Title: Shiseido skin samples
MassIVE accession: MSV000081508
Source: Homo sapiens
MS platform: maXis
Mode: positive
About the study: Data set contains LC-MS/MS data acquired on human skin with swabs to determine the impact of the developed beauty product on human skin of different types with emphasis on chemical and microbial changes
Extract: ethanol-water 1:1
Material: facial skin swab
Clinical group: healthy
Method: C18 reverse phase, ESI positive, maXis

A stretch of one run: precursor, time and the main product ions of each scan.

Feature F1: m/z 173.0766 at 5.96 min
136.9399 = 19.65
173.0768 = 100.00

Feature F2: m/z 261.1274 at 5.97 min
184.0997 = 3.74
205.2351 = 0.90
220.1042 = 2.65
236.8714 = 4.17
249.9435 = 4.41
261.1298 = 100.00

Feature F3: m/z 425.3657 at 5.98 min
145.0833 = 2.32
188.1060 = 1.83
195.0968 = 3.40
214.1647 = 3.01
238.1188 = 2.94
254.0870 = 2.52
288.9214 = 3.23
291.8773 = 2.38
308.2911 = 3.86
309.2948 = 2.12
314.8532 = 1.77
316.8328 = 2.45
322.3097 = 100.00
323.3143 = 32.45
323.3604 = 1.70
327.8576 = 2.35
340.1710 = 2.97
350.8638 = 3.69
351.1323 = 3.07
369.1415 = 2.32
369.8716 = 1.90
371.2326 = 1.90
375.8640 = 1.90
387.1479 = 7.29
387.8561 = 1.99
388.1576 = 1.86
388.4350 = 1.90
390.8676 = 2.19
405.1594 = 9.19
406.1734 = 3.96
406.4400 = 1.80
407.1597 = 1.60
408.1574 = 1.99
417.1570 = 3.37
423.1790 = 2.19
425.3704 = 26.27

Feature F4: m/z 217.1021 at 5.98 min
91.0019 = 2.17
185.1107 = 11.83
192.9702 = 10.02
217.1041 = 100.00

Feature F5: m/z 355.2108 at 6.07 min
107.0697 = 100.00
108.0718 = 17.86
112.1223 = 8.93
184.8944 = 12.72
187.0351 = 11.77
188.0226 = 9.74
226.2201 = 9.61
245.0787 = 11.23
253.1432 = 5.14
254.8749 = 8.25
270.1264 = 13.94
275.2609 = 25.98
282.2961 = 8.66
292.8730 = 2.84
294.2287 = 8.39
294.2492 = 7.44
308.8660 = 10.42
310.3195 = 4.06

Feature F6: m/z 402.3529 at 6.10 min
83.0844 = 3.43
109.1012 = 2.84
121.1060 = 4.02
127.0402 = 1.57
277.7078 = 1.67
283.2604 = 100.00
284.0693 = 1.86
284.2716 = 12.35
296.2863 = 2.79
298.2761 = 3.38
301.1705 = 3.97
301.7966 = 2.79
317.1875 = 1.96
320.2729 = 3.87
325.2051 = 3.04
328.8807 = 4.36
332.9022 = 2.55
337.0169 = 4.80
338.3360 = 3.38
341.2647 = 6.23
342.3555 = 2.89
356.2318 = 2.94
362.2883 = 3.33
383.1532 = 6.32
386.8860 = 2.45
399.2087 = 4.71
400.3398 = 28.59
402.3553 = 50.59

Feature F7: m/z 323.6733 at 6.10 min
127.0314 = 33.57
146.0227 = 36.52
151.1079 = 25.83
162.0484 = 26.56
163.0551 = 9.59
169.0249 = 47.61
170.9528 = 20.30
182.9920 = 21.77
199.1182 = 40.97
200.9995 = 37.65
237.0312 = 55.37
249.0175 = 22.88
255.8839 = 32.84
258.8564 = 35.79
299.9125 = 39.11
303.1639 = 55.71
303.6688 = 100.00
304.1647 = 12.18
307.6739 = 28.78
307.8889 = 21.40
309.0764 = 37.65
309.1565 = 9.22
312.1737 = 59.77
312.6731 = 5.54
319.1226 = 21.77
321.2827 = 19.92

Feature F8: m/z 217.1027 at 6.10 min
217.0753 = 9.67
217.1021 = 100.00
217.1426 = 7.04
217.1886 = 2.49

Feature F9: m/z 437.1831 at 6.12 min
153.1024 = 4.57
160.9706 = 5.98
185.0106 = 6.53
226.9524 = 5.67
241.1461 = 5.98
243.1634 = 7.39
259.1598 = 6.35
263.1291 = 5.00
269.1799 = 4.57
279.1853 = 4.64
287.1876 = 4.88
331.2162 = 12.88
334.8474 = 4.70
341.2774 = 4.70
342.1980 = 11.71
342.2635 = 9.27
349.2304 = 7.20
349.9041 = 5.00
365.1432 = 6.84
370.8183 = 5.98
373.2558 = 7.26
375.1589 = 4.70
375.2325 = 8.48
376.2330 = 5.49
401.1634 = 5.98
403.1712 = 4.39
417.1410 = 5.25
418.8429 = 4.82
419.1803 = 34.96
419.9902 = 5.80
420.1836 = 5.31
422.3547 = 7.14
435.0730 = 4.64
435.1502 = 12.70
435.2649 = 5.06
437.1884 = 100.00

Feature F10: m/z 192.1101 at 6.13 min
93.9975 = 49.49
135.0418 = 32.84
149.0829 = 100.00
156.9600 = 41.41
173.9573 = 37.38
174.9721 = 31.32

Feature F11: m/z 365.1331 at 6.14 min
228.0244 = 28.56
243.0558 = 36.29
243.1627 = 32.82
308.9176 = 31.28
322.3110 = 100.00
322.9470 = 10.42
326.0132 = 27.81
327.2909 = 15.05
337.2129 = 18.92
341.9841 = 27.02
342.1777 = 32.04
345.2114 = 20.85
345.8679 = 34.36
347.0516 = 11.58

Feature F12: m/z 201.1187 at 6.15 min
181.1090 = 100.00
193.9466 = 66.38

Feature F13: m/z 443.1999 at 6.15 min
96.0856 = 4.18
170.8601 = 3.72
191.1259 = 2.88
247.0370 = 3.09
276.9975 = 4.51
295.0150 = 3.13
302.2679 = 3.97
306.3099 = 3.05
376.9010 = 2.42
377.9332 = 3.76
382.3769 = 2.93
383.4030 = 5.56
388.1623 = 3.22
403.1465 = 2.72
410.1700 = 5.81
410.2928 = 2.55
415.2262 = 4.51
415.6778 = 2.72
419.0941 = 5.02
419.1706 = 18.77
419.6715 = 2.38
420.1782 = 2.93
421.3915 = 2.38
423.1740 = 2.84
423.1932 = 3.39
424.1763 = 2.59
430.1617 = 3.93
433.8277 = 4.85
434.0471 = 2.76
437.1848 = 25.63
438.1886 = 3.05
440.3651 = 2.55
441.1791 = 6.81
441.2081 = 3.34
441.3009 = 3.64
443.2045 = 100.00

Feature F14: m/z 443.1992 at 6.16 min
103.0700 = 3.67
142.9410 = 9.70
171.0788 = 1.83
175.0519 = 5.39
196.9843 = 5.61
265.0166 = 3.34
265.1676 = 3.02
265.2508 = 4.85
274.1016 = 3.13
281.0113 = 3.45
338.2940 = 4.47
342.8573 = 2.05
346.1840 = 4.04
356.8094 = 2.69
361.3783 = 3.56
363.2455 = 3.34
363.3156 = 4.96
363.8774 = 2.21
364.3039 = 6.04
365.1449 = 8.03
370.8661 = 2.26
372.1572 = 2.43
375.2439 = 6.63
376.0143 = 2.05
383.1446 = 3.34
401.1721 = 5.28
403.1794 = 3.67
412.9120 = 2.48
419.1761 = 21.02
420.1845 = 7.44
423.1816 = 3.67
424.1690 = 3.67
437.1879 = 18.32
438.1812 = 2.75
441.2855 = 5.23
443.2033 = 100.00

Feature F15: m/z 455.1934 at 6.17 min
177.1092 = 9.30
222.9894 = 7.12
223.1423 = 7.03
225.1438 = 6.73
243.1621 = 26.12
244.1603 = 8.31
261.1779 = 10.58
279.1729 = 7.32
287.1887 = 12.85
288.1882 = 5.74
305.1967 = 12.07
321.3843 = 9.69
331.2178 = 30.08
332.2224 = 8.51
349.2190 = 6.82
357.2310 = 13.65
358.2278 = 8.70
362.8165 = 8.01
373.2090 = 11.57
375.2455 = 21.67
382.8460 = 10.28
383.3304 = 8.01
396.0389 = 6.03
409.7856 = 10.19
417.1284 = 7.12
417.1588 = 6.53
417.9878 = 9.30
435.1480 = 8.51
435.5179 = 9.79
436.2063 = 6.73
437.1855 = 100.00
437.4578 = 6.43
438.1959 = 41.94
439.1653 = 10.58
439.4990 = 6.33
444.2481 = 6.82

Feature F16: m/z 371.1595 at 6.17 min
109.0971 = 26.00
119.0823 = 17.96
166.0934 = 13.93
173.1356 = 15.17
208.9613 = 35.61
240.2111 = 26.33
283.2643 = 100.00
283.8405 = 5.26
284.2685 = 51.73
286.2254 = 15.49
296.3003 = 51.07
298.2965 = 25.07
308.9038 = 17.96
310.3081 = 15.49
323.3196 = 18.58
324.3202 = 69.68
329.2462 = 27.24
334.0626 = 25.70
347.8691 = 20.74
358.0385 = 38.71
369.1600 = 45.52
369.2839 = 19.19
369.3089 = 13.93
369.3903 = 36.54

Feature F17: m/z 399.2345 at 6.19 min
109.1024 = 27.95
151.0933 = 45.73
151.1331 = 5.92
203.0531 = 23.35
257.2489 = 21.72
258.2495 = 25.00
275.2540 = 35.52
282.2804 = 23.02
294.9243 = 11.18
300.8431 = 24.67
307.2576 = 29.61
319.2819 = 48.68
319.3378 = 4.28
320.2862 = 100.00
320.8633 = 9.21
341.2368 = 12.50
350.8589 = 34.55
355.0620 = 18.09
383.2827 = 16.11
385.0166 = 23.68
390.8577 = 26.64
396.1611 = 23.35
397.0982 = 25.32
397.2137 = 19.41
397.3622 = 21.06

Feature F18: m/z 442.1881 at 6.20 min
133.0894 = 14.20
142.9403 = 19.54
173.1099 = 11.93
195.1217 = 46.29
208.9581 = 14.82
213.2208 = 22.42
242.9859 = 12.55
258.3052 = 19.54
277.0004 = 10.29
308.3131 = 10.08
313.2103 = 18.10
363.3079 = 89.11
364.3252 = 22.22
365.3109 = 11.11
366.1549 = 28.39
375.2992 = 20.17
383.1437 = 20.17
384.1546 = 11.52
386.1690 = 14.61
388.1684 = 24.07
390.8539 = 14.20
399.8201 = 14.82
401.1631 = 30.25
405.1682 = 19.75
419.1739 = 93.60
420.1711 = 14.82
422.1644 = 14.20
422.4821 = 14.40
423.1856 = 17.08
423.6838 = 17.70
426.1670 = 10.70
437.1886 = 100.00
438.1953 = 29.00
440.1604 = 18.31
440.3076 = 26.12
442.1942 = 50.39

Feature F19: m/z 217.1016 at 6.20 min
197.9708 = 14.10
198.0245 = 6.02
217.1047 = 100.00

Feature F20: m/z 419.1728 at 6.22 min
89.0554 = 1.54
209.0389 = 7.53
227.9726 = 7.10
240.9782 = 6.07
258.9811 = 4.02
277.0067 = 5.13
286.8615 = 8.90
341.2658 = 10.52
348.9612 = 3.76
350.8885 = 4.96
352.1448 = 2.91
357.0974 = 5.47
358.8130 = 4.53
365.1361 = 6.33
365.1606 = 5.22
366.1383 = 3.42
373.0170 = 5.65
383.1511 = 23.95
383.7868 = 4.71
386.0046 = 2.99
399.8445 = 7.70
401.1718 = 15.73
402.1880 = 4.02
403.1669 = 10.86
403.2110 = 5.56
407.1827 = 9.58
419.1776 = 100.00

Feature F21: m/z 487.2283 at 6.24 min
148.1001 = 4.45
195.0574 = 2.64
263.1531 = 3.41
266.9673 = 4.84
280.0131 = 5.17
296.8603 = 1.87
310.2797 = 3.30
311.3799 = 0.66
313.2752 = 3.63
360.3660 = 5.06
367.2908 = 2.80
370.8762 = 5.94
380.3531 = 5.94
388.3315 = 2.09
391.0871 = 4.40
407.2846 = 3.41
407.3406 = 9.78
408.2975 = 2.42
412.8482 = 4.73
422.9387 = 1.37
429.3136 = 2.58
447.8655 = 3.57
451.2641 = 3.13
461.7570 = 4.78
468.1145 = 1.92
481.2035 = 5.50
484.7952 = 2.69
485.2149 = 4.78
487.2313 = 100.00

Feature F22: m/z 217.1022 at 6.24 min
163.8176 = 1.78
190.0946 = 10.79
204.9441 = 11.58
217.1039 = 100.00

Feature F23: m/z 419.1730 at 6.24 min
135.0905 = 34.50
163.1460 = 27.25
227.1969 = 35.35
228.1992 = 18.55
233.0682 = 20.58
290.9243 = 29.86
313.8916 = 21.45
325.1459 = 14.49
327.8844 = 20.87
342.2659 = 15.65
342.3593 = 46.39
362.8380 = 23.19
365.1455 = 57.67
366.1482 = 43.19
366.6774 = 4.64
367.0258 = 39.72
367.2828 = 10.72
383.1479 = 9.86
383.1681 = 12.46
385.0173 = 18.26
398.3144 = 24.93
401.1551 = 31.88
401.3523 = 15.94
402.1663 = 81.15
406.1175 = 22.31
417.1781 = 13.05
417.2494 = 28.12
419.1779 = 100.00

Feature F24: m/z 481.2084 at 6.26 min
183.1766 = 7.15
187.0566 = 6.65
207.0515 = 6.65
213.1503 = 8.75
221.0407 = 8.50
223.1392 = 9.34
241.1487 = 16.50
243.1659 = 5.55
247.0570 = 7.41
259.1501 = 6.48
261.1765 = 8.67
277.1616 = 9.34
279.1424 = 5.64
287.1920 = 5.55
296.3008 = 5.89
306.1482 = 8.50
331.2124 = 11.79
331.2422 = 6.82
332.2242 = 5.14
348.7986 = 6.57
357.2294 = 8.92
369.1736 = 6.48
375.2356 = 21.30
385.0216 = 6.48
400.2495 = 6.06
401.2477 = 10.02
401.2874 = 6.06
402.2681 = 12.62
419.2654 = 15.73
420.2623 = 8.50
439.3072 = 11.61
447.8656 = 6.15
464.0114 = 7.49
478.9525 = 6.31
479.2821 = 5.89
481.2098 = 100.00

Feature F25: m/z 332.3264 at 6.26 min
89.0612 = 6.27
91.0512 = 4.90
92.0570 = 6.20
95.0866 = 1.63
194.9955 = 4.76
240.2683 = 35.50
257.1378 = 7.31
266.1203 = 7.31
294.9028 = 5.68
298.1638 = 5.29
299.7680 = 3.20
313.2039 = 4.83
314.8701 = 2.68
330.2024 = 3.72
332.3287 = 100.00

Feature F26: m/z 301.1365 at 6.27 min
193.9437 = 16.74
209.0436 = 5.06
248.9324 = 9.73
257.1408 = 12.84
258.1497 = 9.73
259.1215 = 14.59
276.1524 = 15.17
283.1829 = 21.40
293.1624 = 22.18
299.1428 = 30.35
301.1389 = 100.00

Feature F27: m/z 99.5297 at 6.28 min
79.0182 = 76.76
79.8986 = 16.66
88.0240 = 100.00
90.9941 = 5.26
97.0278 = 31.57

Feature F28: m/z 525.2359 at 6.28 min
89.0605 = 2.59
133.0869 = 5.80
168.1047 = 3.27
177.1102 = 2.73
189.0509 = 4.01
190.0499 = 2.69
207.0630 = 2.96
212.1255 = 3.00
221.1116 = 2.90
225.1573 = 4.41
227.1951 = 10.31
233.0726 = 2.69
241.1461 = 4.35
243.1627 = 4.68
251.0753 = 4.45
276.8769 = 2.86
287.1908 = 3.98
331.2145 = 7.21
332.1683 = 3.03
349.2328 = 5.32
358.2373 = 3.27
375.2447 = 5.90
401.2566 = 5.09
410.8249 = 2.86
419.2697 = 7.48
421.8828 = 3.60
424.4725 = 3.27
429.8442 = 3.40
431.1784 = 2.59
445.2839 = 25.37
446.2811 = 6.71
446.3470 = 3.03
477.2239 = 2.96
507.5112 = 3.84
508.4993 = 3.27
525.2392 = 100.00

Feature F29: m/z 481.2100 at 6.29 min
171.0339 = 25.98
179.0272 = 12.82
219.1064 = 36.65
227.2093 = 17.08
229.0819 = 19.21
243.1566 = 22.42
261.1714 = 29.17
261.9302 = 14.59
266.9481 = 21.35
291.1721 = 29.17
295.8856 = 45.56
297.1303 = 10.68
314.8528 = 30.62
327.1240 = 45.56
331.2220 = 28.12
356.7874 = 45.19
369.8746 = 27.05
375.2412 = 50.20
399.0526 = 8.54
406.2631 = 14.59
407.9317 = 39.87
408.4627 = 26.68
414.4529 = 13.53
419.2466 = 18.15
423.8161 = 29.54
436.8640 = 21.35
440.4532 = 34.16
443.2579 = 16.72
446.1482 = 34.16
453.5126 = 30.62
467.9048 = 38.09
479.1822 = 7.12
481.2132 = 100.00

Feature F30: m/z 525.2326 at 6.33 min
137.1385 = 5.21
175.0930 = 6.97
207.0496 = 4.46
227.1850 = 4.14
233.0667 = 6.60
234.0793 = 4.77
238.0314 = 4.02
243.1616 = 3.77
247.9333 = 4.27
251.0791 = 3.70
279.1902 = 5.03
297.1689 = 4.65
314.2053 = 3.64
324.2054 = 5.21
332.2139 = 4.14
332.8493 = 4.14
337.8146 = 4.77
349.2248 = 5.72
358.2382 = 4.77
375.2391 = 8.61
412.8002 = 5.15
419.2788 = 11.30
422.8967 = 5.40
445.2812 = 10.05
463.2481 = 4.08
480.8354 = 6.85
488.8042 = 4.33
490.7192 = 5.91
494.9232 = 6.41
499.1368 = 5.47
500.8121 = 7.79
504.0314 = 7.85
508.1628 = 5.65
510.2960 = 7.23
522.3777 = 5.40
525.2343 = 100.00

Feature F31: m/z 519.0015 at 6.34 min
89.0572 = 24.94
133.0821 = 31.35
184.1069 = 17.40
232.1287 = 18.53
235.1291 = 22.66
239.1207 = 22.66
247.9316 = 20.59
251.1231 = 24.94
300.9948 = 26.54
305.1491 = 26.78
306.1469 = 15.78
316.8393 = 13.05
332.0132 = 14.42
356.8472 = 14.87
357.9595 = 20.83
395.2726 = 23.34
395.9986 = 21.06
402.2283 = 33.18
405.1503 = 12.36
424.8919 = 16.02
442.4817 = 12.59
450.2727 = 12.36
451.9914 = 17.85
454.9334 = 12.59
474.2223 = 18.99
481.8914 = 14.87
485.3304 = 13.27
486.8779 = 15.10
498.4969 = 20.83
498.5392 = 14.87
500.7898 = 18.31
506.5795 = 18.76
507.4996 = 100.00
507.9908 = 29.05
517.3010 = 13.05
517.3630 = 17.61

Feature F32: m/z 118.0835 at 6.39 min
118.0853 = 100.00
118.2584 = 5.94

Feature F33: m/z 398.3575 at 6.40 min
101.0205 = 1.97
114.0874 = 2.32
162.0163 = 1.19
196.9199 = 2.75
247.2327 = 2.07
253.1929 = 1.31
254.8744 = 1.26
255.1715 = 1.63
265.1938 = 1.29
266.0910 = 1.56
292.8936 = 1.72
296.2878 = 1.19
299.9051 = 2.07
309.0582 = 1.88
309.2775 = 64.75
310.2817 = 15.12
310.3627 = 2.02
310.9071 = 0.94
314.6794 = 0.71
335.3179 = 0.90
343.8343 = 2.00
363.2946 = 1.70
364.3008 = 1.06
373.2010 = 1.52
374.0284 = 1.65
377.2157 = 0.85
379.2621 = 0.99
381.3089 = 1.45
383.3026 = 1.38
396.4178 = 1.63
398.3630 = 100.00

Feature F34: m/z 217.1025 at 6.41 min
155.7339 = 2.74
217.1061 = 100.00

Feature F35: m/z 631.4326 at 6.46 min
95.0822 = 9.41
117.0888 = 9.23
133.0843 = 10.83
166.0893 = 10.03
177.1097 = 8.35
190.9701 = 9.41
196.0877 = 11.36
269.2466 = 8.26
281.2949 = 9.77
283.2523 = 6.30
319.1824 = 8.17
321.1228 = 8.26
367.8035 = 7.81
385.1811 = 7.20
392.8210 = 6.30
392.8637 = 5.86
396.4133 = 10.03
424.1928 = 10.83
442.7940 = 7.37
450.7378 = 7.73
461.2715 = 5.86
478.2580 = 6.66
483.4754 = 6.30
535.7320 = 8.97
541.7897 = 10.13
584.2465 = 7.73
589.7438 = 8.70
607.9005 = 10.21
608.3624 = 12.16
608.3975 = 10.83
608.8604 = 12.35
610.3970 = 8.17
615.0939 = 7.20
627.4922 = 9.50
629.3997 = 12.70
631.4407 = 100.00

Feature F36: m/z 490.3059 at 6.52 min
89.0599 = 7.90
107.0706 = 5.19
133.0855 = 6.55
135.1070 = 5.25
174.1320 = 6.02
177.0097 = 4.60
189.0140 = 4.90
189.0461 = 6.20
201.0051 = 8.56
205.1520 = 5.96
210.1095 = 7.43
221.1483 = 5.96
239.2358 = 4.78
253.0814 = 4.78
262.1340 = 4.90
263.0836 = 4.72
276.1560 = 6.26
283.0211 = 4.90
283.1632 = 4.72
289.8238 = 4.72
301.2627 = 6.02
319.2849 = 6.31
325.1185 = 7.32
333.1898 = 9.50
395.2229 = 10.86
443.2688 = 5.19
444.2690 = 5.25
465.3059 = 5.96
473.2942 = 5.43
479.3071 = 6.55
487.2962 = 5.96
487.3589 = 9.56
488.3100 = 5.96
488.3578 = 7.02
488.3931 = 9.97
490.3093 = 100.00

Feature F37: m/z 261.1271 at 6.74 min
195.0157 = 4.98
212.0626 = 3.93
218.1393 = 6.73
220.0689 = 6.21
239.1399 = 1.40
248.0713 = 10.14
259.2031 = 4.98
261.1302 = 100.00

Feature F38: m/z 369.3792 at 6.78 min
88.0710 = 1.20
106.0777 = 5.60
106.0938 = 4.68
184.8862 = 4.35
184.9401 = 5.76
284.8810 = 4.35
296.2897 = 4.40
308.1787 = 2.12
308.2333 = 4.62
309.2312 = 6.63
309.2846 = 7.67
310.2799 = 5.92
324.3256 = 47.22
325.3249 = 15.71
328.9655 = 1.30
348.7387 = 5.44
352.3211 = 3.53
354.3072 = 2.45
366.1184 = 2.50
367.2049 = 2.72
367.3770 = 10.60
369.3823 = 100.00

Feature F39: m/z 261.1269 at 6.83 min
98.9743 = 8.18
107.1194 = 2.02
174.8976 = 7.23
202.9303 = 9.14
215.1170 = 5.42
221.0299 = 15.41
222.1679 = 8.39
261.1308 = 100.00

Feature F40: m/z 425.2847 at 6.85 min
184.0733 = 4.16
199.0691 = 3.93
221.1390 = 8.61
248.9422 = 3.13
271.2581 = 3.93
288.9284 = 5.01
299.1837 = 4.05
300.9090 = 7.81
317.1644 = 2.56
326.2582 = 2.28
329.8875 = 3.70
350.8600 = 4.22
365.3595 = 4.22
399.3564 = 3.93
406.3148 = 4.39
407.8261 = 2.73
425.2839 = 100.00
